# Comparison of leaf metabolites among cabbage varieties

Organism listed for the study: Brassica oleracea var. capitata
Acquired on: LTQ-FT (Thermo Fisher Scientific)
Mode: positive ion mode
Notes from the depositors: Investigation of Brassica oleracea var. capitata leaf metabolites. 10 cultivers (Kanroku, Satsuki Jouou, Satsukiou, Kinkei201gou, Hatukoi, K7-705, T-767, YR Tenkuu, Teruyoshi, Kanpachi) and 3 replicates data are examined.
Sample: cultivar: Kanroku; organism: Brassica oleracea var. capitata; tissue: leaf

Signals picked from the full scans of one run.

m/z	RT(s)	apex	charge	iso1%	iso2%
381.035	967	2.2e4	-	-	-
834.406	967	8.3e3	-	-	-
612.289	969	9.4e3	-	-	-
532.159	971	2.5e4	-	-	-
224.185	971	1.3e4	-	-	-
613.212	971	7.3e3	-	-	-
274.006	971	6.7e3	-	-	-
195.087	971	6.5e3	-	-	-
266.232	973	4.2e4	-	-	-
1124.680	973	2.8e4	-	-	-
551.351	973	2.4e4	-	-	-
249.206	973	1.5e4	-	-	-
359.748	973	9.8e3	-	-	-
309.997	975	9.4e3	-	-	-
818.369	975	5.5e3	-	-	-
381.027	975	5.3e3	-	-	-
541.281	977	1.3e4	-	-	-
391.284	977	9.8e3	-	-	-
269.810	977	8.2e3	-	-	-
610.273	980	1.4e4	-	-	-
198.185	980	1.2e4	-	-	-
1140.656	980	1.1e4	-	-	-
469.353	982	4.0e4	-	-	-
539.623	982	1.3e4	-	-	-
1104.704	982	9.1e3	-	-	-
657.264	984	7.3e3	-	-	-
448.191	986	3.6e4	-	-	-
811.439	986	7.2e3	-	-	-
626.279	986	7.1e3	-	-	-
1102.739	986	6.7e3	-	-	-
143.118	986	5.7e3	-	-	-
199.029	987	9.9e3	-	-	-
834.908	987	9.8e3	-	-	-
195.087	987	8.6e3	-	-	-
223.496	987	7.1e3	-	-	-
448.181	989	1.9e4	-	-	-
379.043	989	6.9e3	-	-	-
376.021	991	6.0e3	-	-	-
376.042	994	3.6e4	-	-	-
610.296	994	9.9e3	-	-	-
819.414	994	9.8e3	-	-	-
425.065	994	9.5e3	-	-	-
249.206	996	1.6e4	-	-	-
963.376	998	3.1e4	1	63	-
987.462	998	2.7e4	2	105	-
709.197	998	1.6e4	-	-	-
378.018	998	4.8e3	-	-	-
382.029	999	1.7e4	-	-	-
372.119	999	7.2e3	-	-	-
611.263	999	5.9e3	-	-	-
963.320	999	4.7e3	-	-	-
1101.736	1001	8.8e3	-	-	-
1104.705	1003	7.2e3	-	-	-
380.022	1005	1.7e4	-	-	-
469.348	1005	8.8e3	-	-	-
223.491	1008	7.3e3	-	-	-
1146.752	1010	2.4e4	1	61	-
810.454	1010	7.2e3	-	-	-
1102.622	1010	6.6e3	-	-	-
1118.762	1010	6.2e3	-	-	-
541.281	1012	1.6e4	-	-	-
811.901	1012	8.9e3	-	-	-
324.207	1012	8.5e3	-	-	-
540.946	1014	3.8e4	-	-	-
359.752	1014	9.8e3	-	-	-
380.041	1014	7.6e3	-	-	-
354.190	1016	1.8e4	-	-	-
495.114	1018	1.2e4	-	-	-
493.116	1018	9.7e3	-	-	-
812.420	1018	8.5e3	-	-	-
1139.650	1019	1.0e4	-	-	-
381.035	1022	1.8e4	-	-	-
224.185	1022	1.6e4	-	-	-
607.265	1022	7.7e3	-	-	-
834.406	1022	7.4e3	-	-	-
376.223	1024	1.7e4	-	-	-
613.211	1024	8.9e3	-	-	-
247.122	1026	1.1e4	-	-	-
246.125	1028	4.1e4	-	-	-
378.039	1028	4.1e4	-	-	-
382.029	1028	1.7e4	-	-	-
1118.245	1029	3.5e4	-	-	-
573.200	1029	3.3e4	-	-	-
670.156	1029	2.9e4	-	-	-
931.128	1031	1.1e4	-	-	-
653.183	1031	8.9e3	-	-	-
555.053	1033	2.8e4	-	-	-
483.106	1033	2.7e4	-	-	-
897.129	1033	2.7e4	-	-	-
1074.370	1033	1.8e4	-	-	-
914.104	1033	1.6e4	-	-	-
449.055	1033	1.1e4	-	-	-
223.491	1033	1.0e4	-	-	-
1118.762	1033	4.8e3	-	-	-
1057.341	1036	4.4e4	1	61	-
817.156	1036	4.3e4	-	-	-
544.014	1036	4.0e4	-	-	-
817.130	1036	3.6e4	-	-	-
1034.444	1036	2.9e4	2	115	-
466.107	1036	2.4e4	-	-	-
381.035	1036	2.1e4	-	-	-
369.119	1036	2.1e4	-	-	-
1101.736	1036	1.2e4	-	-	-
309.997	1036	1.2e4	-	-	-
198.185	1036	1.1e4	-	-	-
382.029	1038	1.7e4	-	-	-
380.037	1038	1.1e4	-	-	-
379.043	1038	5.9e3	-	-	-
195.087	1040	9.5e3	-	-	-
391.284	1042	1.0e4	-	-	-
142.097	1042	6.7e3	-	-	-
1146.753	1049	2.3e4	-	-	-
469.353	1051	4.2e4	-	-	-
549.181	1055	1.3e4	-	-	-
566.218	1055	9.8e3	-	-	-
566.226	1055	7.9e3	-	-	-
239.212	1055	5.9e3	-	-	-
235.173	1055	5.4e3	-	-	-
309.997	1057	1.1e4	-	-	-
294.263	1057	9.1e3	-	-	-
469.339	1059	6.8e3	-	-	-
374.144	1062	3.5e4	-	-	-
308.000	1062	1.3e4	-	-	-
493.117	1062	1.2e4	-	-	-
434.202	1063	3.6e4	-	-	-
876.259	1063	2.3e4	-	-	-
290.148	1063	2.3e4	-	-	-
290.144	1063	1.2e4	-	-	-
223.487	1063	8.1e3	-	-	-
819.415	1063	6.8e3	-	-	-
1495.817	1065	1.4e4	-	-	-
382.029	1067	1.7e4	-	-	-
818.897	1067	7.2e3	-	-	-
810.453	1069	1.2e4	-	-	-
224.185	1071	1.8e4	-	-	-
198.185	1071	1.4e4	-	-	-
391.284	1071	1.2e4	-	-	-
379.044	1071	6.5e3	-	-	-
235.176	1073	4.4e4	-	-	-
380.037	1073	1.4e4	-	-	-
1121.730	1073	1.2e4	-	-	-
469.353	1076	4.7e4	1	48	-
266.232	1076	4.4e4	-	-	-
382.029	1076	2.0e4	-	-	-
610.274	1076	1.8e4	-	-	-
224.182	1076	5.6e3	-	-	-
470.342	1076	5.0e3	-	-	-
1146.753	1078	2.5e4	1	80	31
172.133	1078	5.9e3	-	-	-
249.206	1080	1.6e4	-	-	-
811.876	1080	7.7e3	-	-	-
1139.650	1082	1.3e4	-	-	-
834.407	1082	1.2e4	-	-	-
811.901	1082	1.1e4	-	-	-
1102.622	1082	7.2e3	-	-	-
469.353	1084	4.3e4	1	40	-
381.035	1084	2.5e4	-	-	-
199.029	1084	9.9e3	-	-	-
142.097	1084	6.6e3	-	-	-
249.206	1086	2.0e4	-	-	-
607.264	1086	8.0e3	-	-	-
811.439	1086	6.9e3	-	-	-
407.105	1088	2.9e4	-	-	-
551.351	1088	2.2e4	-	-	-
382.029	1088	1.9e4	-	-	-
266.228	1088	7.8e3	-	-	-
540.594	1088	5.0e3	-	-	-
235.183	1091	4.4e4	-	-	-
406.163	1091	1.5e4	-	-	-
819.415	1091	7.9e3	-	-	-
1104.704	1091	7.6e3	-	-	-
404.155	1093	2.2e4	-	-	-
388.046	1093	1.9e4	-	-	-
811.401	1093	1.5e4	-	-	-
199.029	1093	1.1e4	-	-	-
1140.656	1093	1.0e4	-	-	-
223.493	1093	7.6e3	-	-	-
1123.596	1093	6.2e3	-	-	-
386.047	1094	2.4e4	-	-	-
386.041	1094	2.1e4	-	-	-
609.234	1094	6.1e3	-	-	-
355.100	1096	2.6e4	-	-	-
224.185	1096	1.6e4	-	-	-
379.043	1096	8.4e3	-	-	-
267.236	1096	6.5e3	-	-	-
611.263	1096	5.9e3	-	-	-
223.490	1098	9.3e3	-	-	-
195.088	1098	7.7e3	-	-	-
339.100	1100	4.4e4	1	21	-
356.134	1100	2.7e4	-	-	-
381.035	1105	2.6e4	-	-	-
344.116	1106	3.5e4	-	-	-
224.185	1106	1.4e4	-	-	-
495.114	1106	1.2e4	-	-	-
294.264	1108	1.4e4	-	-	-
308.000	1108	1.4e4	-	-	-
1495.804	1108	1.4e4	-	-	-
379.029	1108	1.2e4	-	-	-
876.259	1110	3.8e4	-	-	-
435.235	1110	2.0e4	-	-	-
1139.650	1110	1.3e4	-	-	-
406.164	1111	4.7e4	-	-	-
318.165	1111	1.4e4	-	-	-
610.296	1111	8.9e3	-	-	-
378.017	1111	7.1e3	-	-	-
541.281	1113	2.2e4	-	-	-
199.029	1113	1.4e4	-	-	-
373.103	1113	1.1e4	-	-	-
387.128	1114	1.9e4	-	-	-
373.110	1114	1.6e4	-	-	-
380.036	1116	1.3e4	-	-	-
224.185	1116	1.2e4	-	-	-
142.097	1116	9.8e3	-	-	-
1121.732	1116	9.4e3	-	-	-
195.088	1116	7.5e3	-	-	-
472.202	1119	3.5e4	-	-	-
198.185	1119	1.2e4	-	-	-
1101.736	1119	1.1e4	-	-	-
376.043	1121	3.4e4	-	-	-
479.064	1121	1.7e4	-	-	-
424.120	1121	1.1e4	-	-	-
549.042	1123	2.6e4	-	-	-
877.144	1123	2.3e4	-	-	-
574.025	1123	2.2e4	-	-	-
501.060	1123	1.5e4	-	-	-
223.485	1123	7.3e3	-	-	-
610.305	1123	6.8e3	-	-	-
142.096	1123	6.7e3	-	-	-
1049.451	1125	2.2e4	2	94	-
1102.623	1125	1.0e4	-	-	-
423.179	1126	1.8e4	-	-	-
506.316	1128	1.9e4	-	-	-
470.356	1130	2.0e4	-	-	-
309.997	1130	1.2e4	-	-	-
223.487	1130	7.9e3	-	-	-
266.227	1130	7.2e3	-	-	-
223.490	1130	5.6e3	-	-	-
540.946	1133	4.9e4	-	-	-
381.035	1133	2.8e4	-	-	-
224.185	1133	1.9e4	-	-	-
540.938	1133	6.4e3	-	-	-
1118.791	1133	4.7e3	-	-	-
378.039	1136	4.0e4	1	22	-
457.113	1136	1.6e4	-	-	-
249.206	1138	1.4e4	-	-	-
811.903	1138	1.4e4	-	-	-
470.165	1140	4.1e4	-	-	-
487.192	1140	3.8e4	-	-	-
1123.597	1140	7.0e3	-	-	-
391.284	1142	6.7e3	-	-	-
199.029	1144	1.3e4	-	-	-
332.169	1146	2.9e4	-	-	-
332.164	1146	2.5e4	-	-	-
1495.822	1146	1.3e4	-	-	-
198.185	1146	1.3e4	-	-	-
612.288	1148	7.6e3	-	-	-
381.035	1151	2.7e4	-	-	-
551.351	1151	2.0e4	-	-	-
811.440	1153	6.8e3	-	-	-
469.353	1155	4.1e4	-	-	-
570.218	1155	8.8e3	-	-	-
382.029	1157	1.9e4	-	-	-
610.305	1157	8.0e3	-	-	-
224.185	1159	1.5e4	-	-	-
310.158	1161	3.6e4	-	-	-
404.152	1161	2.3e4	-	-	-
481.228	1161	2.0e4	-	-	-
404.144	1161	1.8e4	-	-	-
610.274	1161	1.7e4	-	-	-
223.486	1161	1.1e4	-	-	-
493.116	1161	8.5e3	-	-	-
310.162	1162	4.1e4	-	-	-
1003.475	1162	1.4e4	-	-	-
469.353	1165	4.4e4	-	-	-
540.598	1165	6.9e3	-	-	-
387.191	1167	2.0e4	-	-	-
1118.764	1167	9.2e3	1	92	-
404.228	1169	2.7e4	-	-	-
224.185	1169	1.8e4	-	-	-
515.223	1169	1.5e4	-	-	-
1124.601	1169	6.6e3	-	-	-
381.035	1171	2.6e4	-	-	-
142.097	1173	8.9e3	-	-	-
811.878	1173	6.9e3	-	-	-
376.042	1175	3.4e4	1	16	-
904.307	1175	2.2e4	-	-	-
609.234	1175	5.6e3	-	-	-
531.170	1177	3.0e4	-	-	-
1101.736	1177	7.1e3	-	-	-
391.284	1180	8.7e3	-	-	-
215.849	1180	7.6e3	-	-	-
381.035	1182	2.6e4	-	-	-
378.017	1183	5.8e3	-	-	-
818.897	1183	4.8e3	-	-	-
235.173	1183	4.5e3	-	-	-
224.185	1185	1.7e4	-	-	-
199.029	1185	1.3e4	-	-	-
223.489	1185	7.0e3	-	-	-
322.092	1187	1.2e4	-	-	-
378.048	1187	5.4e3	-	-	-
469.353	1191	4.8e4	-	-	-
612.288	1191	1.2e4	-	-	-
556.105	1194	2.6e4	-	-	-
541.281	1194	1.7e4	-	-	-
143.117	1194	6.5e3	-	-	-
195.087	1196	9.4e3	-	-	-
876.259	1200	4.1e4	-	-	-
381.035	1200	2.8e4	-	-	-
224.185	1200	1.6e4	-	-	-
559.340	1200	7.0e3	-	-	-
1120.643	1200	5.9e3	-	-	-
540.604	1200	5.6e3	-	-	-
382.029	1202	1.9e4	-	-	-
811.901	1202	9.6e3	-	-	-
495.113	1204	8.8e3	-	-	-
223.486	1204	8.6e3	-	-	-
610.273	1206	1.7e4	-	-	-
235.184	1206	1.1e4	-	-	-
811.439	1206	7.4e3	-	-	-
810.954	1206	5.9e3	-	-	-
812.419	1209	1.3e4	-	-	-
377.032	1209	1.3e4	-	-	-
626.278	1209	5.5e3	-	-	-
381.035	1211	2.2e4	-	-	-
640.285	1211	9.0e3	-	-	-
470.342	1211	4.8e3	-	-	-
339.107	1213	3.3e4	-	-	-
551.351	1213	2.2e4	-	-	-
267.236	1213	8.3e3	-	-	-
469.348	1214	8.5e3	-	-	-
520.332	1216	3.4e4	-	-	-
811.400	1216	2.2e4	-	-	-
610.211	1216	1.3e4	-	-	-
195.087	1216	9.9e3	-	-	-
360.150	1216	6.5e3	-	-	-
324.207	1218	1.1e4	-	-	-
143.118	1218	6.8e3	-	-	-
1495.815	1220	1.4e4	-	-	-
1104.705	1220	8.7e3	-	-	-
381.035	1223	2.2e4	-	-	-
224.185	1223	1.6e4	-	-	-
369.118	1225	2.0e4	-	-	-
378.017	1225	7.7e3	-	-	-
772.266	1227	4.8e4	-	-	-
251.084	1227	2.9e4	-	-	-
223.482	1227	1.1e4	-	-	-
1123.721	1227	6.8e3	-	-	-
551.351	1229	2.2e4	-	-	-
235.173	1229	6.4e3	-	-	-
609.313	1229	5.6e3	-	-	-
378.039	1231	4.2e4	1	19	-
309.997	1231	1.1e4	-	-	-
249.206	1233	1.3e4	-	-	-
469.339	1233	1.0e4	-	-	-
540.592	1233	7.8e3	-	-	-
1101.764	1233	5.9e3	-	-	-
381.035	1236	2.4e4	-	-	-
142.097	1236	1.1e4	-	-	-
811.876	1236	8.3e3	-	-	-
382.029	1238	1.9e4	-	-	-
224.185	1238	1.6e4	-	-	-
1120.649	1238	6.3e3	-	-	-
199.029	1240	1.4e4	-	-	-
438.136	1240	1.3e4	-	-	-
198.185	1242	1.3e4	-	-	-
456.092	1244	2.4e4	-	-	-
540.244	1244	1.4e4	-	-	-
308.000	1244	1.3e4	-	-	-
1121.730	1244	1.2e4	-	-	-
381.035	1246	2.7e4	1	20	-
543.127	1246	2.4e4	-	-	-
855.256	1246	1.9e4	-	-	-
1118.764	1246	1.2e4	-	-	-
207.159	1248	6.5e3	-	-	-
1102.615	1248	6.4e3	-	-	-
360.150	1248	4.5e3	-	-	-
551.852	1250	2.0e4	-	-	-
308.000	1250	1.6e4	-	-	-
611.263	1250	5.9e3	-	-	-
380.037	1252	1.2e4	-	-	-
470.356	1254	2.5e4	-	-	-
810.953	1254	6.9e3	-	-	-
224.185	1256	1.8e4	-	-	-
540.593	1256	7.4e3	-	-	-
437.144	1260	3.2e4	-	-	-
325.138	1260	1.9e4	-	-	-
811.903	1260	1.3e4	-	-	-
223.482	1260	8.1e3	-	-	-
839.216	1265	3.2e4	-	-	-
839.243	1265	3.2e4	1	31	-
1123.599	1265	9.2e3	-	-	-
1110.365	1267	3.2e4	1	57	-
294.264	1267	1.1e4	-	-	-
243.116	1267	1.1e4	-	-	-
378.017	1269	5.9e3	-	-	-
202.087	1271	1.5e4	-	-	-
224.185	1273	1.6e4	-	-	-
1118.764	1274	1.0e4	-	-	-
811.440	1274	7.6e3	-	-	-
249.206	1276	1.3e4	-	-	-
